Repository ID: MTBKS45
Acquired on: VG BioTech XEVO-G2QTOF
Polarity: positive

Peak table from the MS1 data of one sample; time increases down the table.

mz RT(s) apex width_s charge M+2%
158.001 506 2.9e2 3 - -
141.958 507 5.3e2 1 - -
223.989 507 3.1e2 0 - -
113.963 507 3.2e2 1 - -
113.017 507 3.5e2 1 - -
128.950 507 3.2e2 0 - -
112.517 507 2.8e2 1 - -
110.520 507 3.4e2 1 - -
154.990 508 4.4e2 3 - -
223.191 508 3.0e2 1 - -
109.022 508 2.7e2 1 - -
129.128 508 5.8e2 4 - -
113.015 509 4.1e2 1 - -
111.116 509 2.9e2 1 - -
169.978 509 2.9e2 1 - -
154.995 509 3.0e2 1 - -
110.522 510 3.6e2 1 - -
199.987 510 3.4e2 3 - -
139.989 510 2.7e2 1 - -
112.519 510 2.8e2 1 - -
186.978 510 3.2e2 2 - -
128.952 510 3.7e2 2 - -
186.983 511 3.2e2 3 - -
141.955 511 3.0e2 1 - -
113.017 512 3.1e2 1 - -
199.990 512 3.0e2 2 - -
171.150 512 3.3e2 1 - -
158.003 512 3.5e2 1 - -
169.977 513 3.5e2 1 - -
186.980 513 2.9e2 2 - -
112.518 513 2.7e2 2 - -
141.959 514 5.3e2 3 - -
110.521 514 3.4e2 2 - -
128.949 514 4.8e2 2 - -
130.968 514 3.8e2 1 - -
182.988 515 4.7e2 1 - -
158.003 515 2.9e2 1 - -
182.962 515 2.8e2 1 - -
154.990 515 3.9e2 3 - -
112.520 515 3.8e2 0 - -
186.982 516 4.1e2 2 - -
128.952 516 3.6e2 1 - -
139.988 516 3.7e2 5 - -
182.961 516 2.7e2 1 - -
113.964 516 3.0e2 2 - -
241.884 516 2.8e2 1 - -
113.016 517 5.5e2 1 - -
184.983 517 4.7e2 1 - -
130.970 517 4.0e2 1 - -
169.976 517 2.9e2 1 - -
110.518 517 3.0e2 1 - -
158.005 517 3.8e2 1 - -
112.519 518 3.2e2 2 - -
184.982 518 6.1e2 1 - -
186.982 518 4.4e2 2 - -
130.970 518 3.7e2 1 - -
111.521 518 6.6e2 2 - -
113.017 519 4.1e2 2 - -
110.521 519 3.6e2 0 - -
220.182 519 3.6e2 1 - -
112.519 519 3.5e2 2 - -
137.987 519 3.1e2 2 - -
159.964 520 3.0e2 1 - -
184.990 520 6.4e2 1 - -
110.523 520 3.1e2 1 - -
220.179 520 3.4e2 1 - -
199.986 521 3.0e2 2 - -
199.171 521 2.9e2 1 - -
171.994 521 2.7e2 1 - -
128.950 521 3.1e2 2 - -
153.981 522 3.2e2 1 - -
171.149 522 2.9e2 2 - -
186.982 522 3.0e2 1 - -
130.966 522 5.8e2 2 - -
158.002 522 3.3e2 2 - -
110.519 523 3.0e2 1 - -
111.116 523 4.3e2 3 - -
113.962 524 2.9e2 1 - -
137.990 524 2.8e2 1 - -
141.958 524 5.2e2 8 - -
112.518 524 4.5e2 1 - -
182.988 525 5.1e2 1 - -
169.978 525 3.0e2 1 - -
128.949 525 3.2e2 0 - -
113.962 526 2.7e2 3 - -
112.519 526 4.0e2 1 - -
199.988 526 3.2e2 5 - -
100.509 526 2.7e2 0 - -
141.961 526 3.0e2 1 - -
130.007 526 2.7e2 1 - -
111.521 527 5.8e2 4 - -
113.965 527 2.7e2 2 - -
154.989 527 4.5e2 2 - -
182.984 528 6.4e2 1 - -
110.520 528 4.5e2 2 - -
223.986 528 3.3e2 1 - -
137.988 528 3.2e2 1 - -
171.150 528 2.9e2 1 - -
113.017 529 4.3e2 1 - -
154.990 529 3.4e2 3 1 -
140.993 529 2.9e2 1 - -
169.976 529 3.5e2 1 - -
112.518 529 3.6e2 1 - -
128.951 529 3.4e2 1 - -
110.522 529 4.1e2 2 - -
158.003 529 3.3e2 3 - -
182.988 530 5.3e2 1 - -
171.146 530 2.9e2 1 - -
186.981 530 4.1e2 0 - -
110.519 531 3.1e2 1 - -
112.519 531 3.2e2 1 - -
113.965 531 2.9e2 1 - -
111.521 531 6.7e2 2 - -
141.958 531 5.7e2 4 - -
159.965 531 3.7e2 1 - -
113.016 531 3.6e2 1 - -
182.985 531 5.1e2 5 1 -
199.989 531 2.8e2 3 - -
171.149 532 3.5e2 1 - -
113.019 532 2.9e2 1 - -
111.519 532 5.4e2 2 - -
171.993 532 3.1e2 1 - -
213.149 532 3.9e2 4 - -
100.510 533 3.6e2 1 - -
186.982 534 3.7e2 2 - -
130.964 534 3.1e2 0 - -
110.519 534 3.0e2 1 - -
181.123 534 3.4e2 3 - -
169.979 534 2.8e2 1 - -
110.521 536 3.4e2 3 - -
113.016 536 3.7e2 2 - -
182.965 537 2.7e2 2 - -
141.958 537 4.5e2 3 - -
139.987 538 5.9e2 2 - -
195.994 539 2.8e2 1 - -
130.966 539 3.8e2 3 - -
171.148 539 2.9e2 3 - -
368.302 539 4.5e2 2 - -
128.951 539 3.7e2 1 - -
355.291 539 2.8e2 1 - -
112.519 540 4.5e2 2 - -
110.520 540 5.2e2 1 - -
182.962 540 2.7e2 3 - -
368.311 540 2.7e2 1 1 -
139.986 540 3.5e2 1 - -
113.963 540 3.6e2 0 - -
111.523 540 4.8e2 1 - -
141.960 540 3.5e2 1 - -
154.991 540 4.0e2 4 - -
375.213 541 2.8e2 1 - -
131.534 541 3.0e2 1 - -
110.521 541 4.2e2 1 - -
141.958 542 5.3e2 3 - -
128.951 542 3.6e2 2 - -
111.521 542 6.4e2 2 - -
199.986 542 2.9e2 1 - -
113.018 543 4.5e2 2 - -
182.986 543 5.5e2 3 - -
186.959 543 6.6e2 1 - -
141.982 543 2.9e2 1 - -
131.533 544 2.7e2 1 - -
223.985 544 3.1e2 1 - -
182.962 545 3.2e2 1 - -
165.983 545 2.9e2 1 - -
110.520 545 4.3e2 2 - -
182.988 545 4.2e2 1 - -
199.989 545 3.1e2 2 - -
100.509 545 2.7e2 1 - -
113.964 545 2.9e2 1 - -
241.885 546 2.9e2 1 - -
109.023 546 3.0e2 0 - -
141.961 546 5.2e2 2 - -
141.957 546 4.1e2 1 - -
186.984 546 4.3e2 1 - -
184.990 547 5.2e2 1 - -
154.989 547 3.7e2 2 - -
112.519 547 4.8e2 2 - -
110.521 547 3.2e2 2 - -
186.982 547 4.4e2 8 - -
113.016 547 3.7e2 1 - -
113.019 548 3.0e2 1 - -
199.988 549 3.0e2 2 - -
171.148 549 2.8e2 1 - -
141.959 549 3.9e2 3 - -
186.985 549 3.2e2 2 - -
141.961 550 5.8e2 1 - -
111.521 550 6.7e2 4 - -
223.991 550 2.9e2 2 - -
112.521 550 2.9e2 1 - -
141.958 551 5.1e2 0 1 -
141.959 551 4.6e2 4 - -
113.962 553 2.7e2 3 - -
143.961 553 3.0e2 0 - -
110.522 553 3.8e2 3 - -
113.964 554 3.0e2 0 - -
137.988 554 2.9e2 1 - -
186.984 555 3.1e2 1 - -
113.016 555 3.5e2 1 - -
139.992 556 4.3e2 1 - -
111.518 556 4.1e2 1 - -
